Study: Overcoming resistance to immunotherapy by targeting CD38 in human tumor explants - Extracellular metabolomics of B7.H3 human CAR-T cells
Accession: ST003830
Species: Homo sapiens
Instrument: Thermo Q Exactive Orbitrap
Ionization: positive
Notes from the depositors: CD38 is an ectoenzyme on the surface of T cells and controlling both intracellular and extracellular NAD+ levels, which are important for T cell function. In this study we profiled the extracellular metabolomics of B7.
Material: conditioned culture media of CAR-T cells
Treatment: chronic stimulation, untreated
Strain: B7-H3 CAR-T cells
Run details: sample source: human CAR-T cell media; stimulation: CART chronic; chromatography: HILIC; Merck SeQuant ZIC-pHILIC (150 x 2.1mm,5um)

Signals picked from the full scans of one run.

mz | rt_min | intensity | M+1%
117.066 | 2.99 | 1.8e6 | -
207.124 | 2.99 | 1.8e6 | -
193.109 | 2.99 | 1.7e6 | -
179.093 | 2.99 | 1.7e6 | -
170.092 | 2.99 | 1.6e6 | -
226.108 | 2.99 | 1.6e6 | -
139.098 | 2.99 | 1.6e6 | -
113.071 | 2.99 | 1.6e6 | -
114.066 | 2.99 | 1.5e6 | -
115.087 | 2.99 | 1.4e6 | -
149.082 | 2.99 | 1.4e6 | -
128.082 | 2.99 | 1.4e6 | -
165.114 | 2.99 | 1.4e6 | -
314.181 | 2.99 | 1.4e6 | -
138.103 | 2.99 | 1.4e6 | -
207.088 | 2.99 | 1.3e6 | -
111.092 | 2.99 | 1.3e6 | -
175.098 | 2.99 | 1.2e6 | -
168.113 | 2.99 | 1.2e6 | -
150.103 | 2.99 | 1.2e6 | -
128.954 | 2.99 | 1.2e6 | -
191.093 | 2.99 | 1.1e6 | -
148.087 | 2.99 | 1.1e6 | -
131.082 | 2.99 | 9.9e5 | -
235.119 | 2.99 | 9.8e5 | -
197.104 | 2.99 | 9.8e5 | -
232.119 | 2.99 | 9.3e5 | -
237.135 | 2.99 | 9.3e5 | -
168.077 | 2.99 | 8.8e5 | -
211.119 | 2.99 | 8.8e5 | -
205.108 | 2.99 | 8.7e5 | -
234.135 | 2.99 | 8.4e5 | -
268.108 | 2.99 | 8.4e5 | -
145.097 | 2.99 | 8.2e5 | -
297.154 | 2.99 | 7.5e5 | -
123.093 | 2.99 | 7.4e5 | -
242.223 | 2.99 | 7.2e5 | -
180.113 | 2.99 | 7.1e5 | -
176.093 | 2.99 | 7.1e5 | -
264.134 | 2.99 | 6.9e5 | -
218.103 | 2.99 | 6.7e5 | -
180.077 | 2.99 | 6.2e5 | -
435.151 | 2.99 | 5.9e5 | -
295.140 | 2.99 | 5.8e5 | -
272.186 | 2.99 | 5.5e5 | -
130.098 | 2.99 | 5.5e5 | -
120.048 | 2.99 | 5.0e5 | -
271.129 | 2.99 | 4.9e5 | -
244.118 | 2.99 | 4.9e5 | -
166.086 | 2.99 | 4.8e5 | -
187.225 | 2.99 | 4.8e5 | -
447.120 | 2.99 | 4.7e5 | -
278.125 | 2.99 | 4.2e5 | -
89.071 | 2.99 | 4.1e5 | -
159.077 | 2.99 | 3.9e5 | -
210.124 | 2.99 | 3.8e5 | -
252.108 | 2.99 | 3.7e5 | -
228.123 | 2.99 | 3.6e5 | -
123.061 | 3.01 | 2.2e6 | -
123.049 | 3.01 | 1.3e6 | -
123.065 | 3.01 | 7.3e5 | -
187.054 | 3.01 | 5.4e5 | -
157.035 | 3.01 | 5.0e5 | -
119.061 | 3.03 | 2.2e6 | -
231.098 | 3.03 | 1.1e6 | -
119.090 | 3.03 | 3.7e5 | -
172.006 | 3.03 | 3.7e5 | -
174.055 | 3.05 | 1.0e6 | -
79.023 | 3.05 | 4.0e5 | -
228.269 | 3.07 | 2.6e6 | 20
105.034 | 3.07 | 1.7e6 | -
244.095 | 3.07 | 6.6e5 | -
80.049 | 3.07 | 6.4e5 | -
229.155 | 3.09 | 1.4e6 | -
123.041 | 3.09 | 8.0e5 | -
438.206 | 3.09 | 3.8e5 | -
215.139 | 3.11 | 2.5e6 | -
201.087 | 3.11 | 2.0e6 | -
141.102 | 3.11 | 1.9e6 | -
264.099 | 3.11 | 7.8e5 | -
220.108 | 3.13 | 1.7e6 | 15
290.069 | 3.13 | 1.3e6 | -
228.098 | 3.13 | 1.0e6 | -
201.059 | 3.13 | 5.0e5 | -
168.090 | 3.13 | 5.0e5 | -
84.064 | 3.13 | 4.2e5 | -
162.059 | 3.13 | 4.1e5 | -
97.040 | 3.15 | 2.0e6 | -
211.071 | 3.15 | 7.0e5 | -
150.058 | 3.15 | 6.6e5 | -
303.145 | 3.15 | 5.0e5 | -
98.073 | 3.15 | 3.7e5 | -
355.082 | 3.17 | 5.1e5 | -
288.108 | 3.17 | 3.9e5 | -
144.982 | 3.19 | 1.5e6 | -
264.108 | 3.19 | 1.3e6 | -
247.108 | 3.19 | 9.1e5 | -
199.108 | 3.19 | 9.1e5 | -
528.202 | 3.19 | 6.5e5 | -
176.118 | 3.19 | 5.9e5 | -
199.054 | 3.19 | 5.1e5 | -
160.087 | 3.19 | 4.6e5 | -
112.039 | 3.19 | 4.3e5 | -
339.130 | 3.19 | 4.2e5 | -
179.074 | 3.19 | 3.9e5 | -
150.055 | 3.21 | 7.3e5 | -
205.097 | 3.21 | 7.1e5 | -
253.082 | 3.21 | 6.8e5 | -
238.107 | 3.21 | 5.9e5 | -
299.070 | 3.21 | 5.7e5 | -
132.066 | 3.21 | 5.1e5 | -
145.097 | 3.21 | 3.9e5 | -
276.144 | 3.21 | 3.7e5 | -
377.045 | 3.21 | 3.5e5 | -
218.083 | 3.22 | 4.6e5 | -
261.022 | 3.22 | 3.4e5 | -
272.113 | 3.22 | 3.4e5 | -
313.103 | 3.24 | 1.5e6 | -
246.097 | 3.24 | 1.3e6 | -
330.166 | 3.24 | 1.1e6 | -
216.050 | 3.24 | 9.5e5 | -
216.087 | 3.24 | 8.2e5 | -
248.113 | 3.24 | 8.1e5 | -
322.140 | 3.24 | 7.1e5 | -
198.076 | 3.24 | 6.1e5 | -
250.093 | 3.24 | 5.8e5 | -
235.060 | 3.24 | 4.9e5 | -
319.129 | 3.24 | 4.6e5 | -
267.098 | 3.24 | 4.0e5 | -
237.087 | 3.24 | 3.7e5 | -
245.113 | 3.26 | 2.2e6 | 11
168.066 | 3.26 | 2.0e6 | 12
126.066 | 3.26 | 1.8e6 | -
160.061 | 3.26 | 1.7e6 | -
148.087 | 3.26 | 1.4e6 | -
253.128 | 3.26 | 1.2e6 | -
280.129 | 3.26 | 1.1e6 | -
399.027 | 3.26 | 1.1e6 | 25
234.097 | 3.26 | 1.0e6 | -
166.105 | 3.26 | 9.1e5 | -
230.102 | 3.26 | 7.7e5 | -
218.066 | 3.26 | 7.7e5 | -
171.149 | 3.26 | 6.9e5 | -
146.980 | 3.26 | 6.7e5 | -
296.060 | 3.26 | 5.7e5 | -
254.114 | 3.26 | 5.7e5 | -
290.124 | 3.26 | 4.5e5 | -
450.170 | 3.26 | 3.7e5 | -
290.102 | 3.28 | 1.0e6 | 25
297.108 | 3.28 | 9.3e5 | -
196.108 | 3.28 | 8.0e5 | -
270.155 | 3.28 | 7.6e5 | -
223.108 | 3.28 | 4.0e5 | -
165.077 | 3.28 | 3.5e5 | -
188.080 | 3.30 | 1.6e6 | -
266.139 | 3.30 | 9.7e5 | -
200.092 | 3.30 | 5.3e5 | -
265.130 | 3.30 | 3.4e5 | -
340.114 | 3.30 | 3.4e5 | -
140.071 | 3.32 | 2.2e6 | -
197.104 | 3.32 | 1.5e6 | -
172.061 | 3.32 | 1.4e6 | -
246.134 | 3.32 | 1.2e6 | -
241.118 | 3.32 | 6.1e5 | -
256.129 | 3.32 | 5.8e5 | -
172.097 | 3.32 | 5.4e5 | -
224.103 | 3.32 | 4.9e5 | -
125.107 | 3.32 | 4.0e5 | -
214.119 | 3.32 | 3.7e5 | -
194.093 | 3.34 | 1.4e6 | -
244.154 | 3.34 | 8.0e5 | -
213.106 | 3.34 | 6.8e5 | -
302.123 | 3.34 | 5.8e5 | -
166.050 | 3.34 | 4.1e5 | -
212.056 | 3.34 | 4.1e5 | -
266.102 | 3.36 | 1.4e6 | 16
101.071 | 3.36 | 1.2e6 | -
126.103 | 3.36 | 1.1e6 | -
130.098 | 3.36 | 3.6e5 | -
259.129 | 3.38 | 3.5e6 | 12
151.098 | 3.38 | 7.5e5 | -
255.098 | 3.38 | 6.2e5 | -
204.123 | 3.40 | 3.4e6 | 9
142.050 | 3.40 | 3.1e6 | 6
187.108 | 3.40 | 2.6e6 | 11
232.082 | 3.40 | 2.0e6 | -
165.066 | 3.40 | 1.5e6 | -
137.082 | 3.40 | 1.3e6 | -
125.082 | 3.40 | 9.8e5 | -
195.059 | 3.40 | 7.0e5 | -
301.103 | 3.40 | 6.6e5 | -
149.082 | 3.40 | 6.5e5 | -
185.056 | 3.40 | 6.4e5 | -
272.060 | 3.42 | 1.1e6 | -
170.045 | 3.42 | 1.0e6 | -
216.069 | 3.42 | 7.9e5 | -
288.119 | 3.42 | 6.5e5 | -
217.071 | 3.42 | 5.1e5 | -
277.016 | 3.42 | 4.6e5 | -
205.082 | 3.42 | 4.1e5 | -
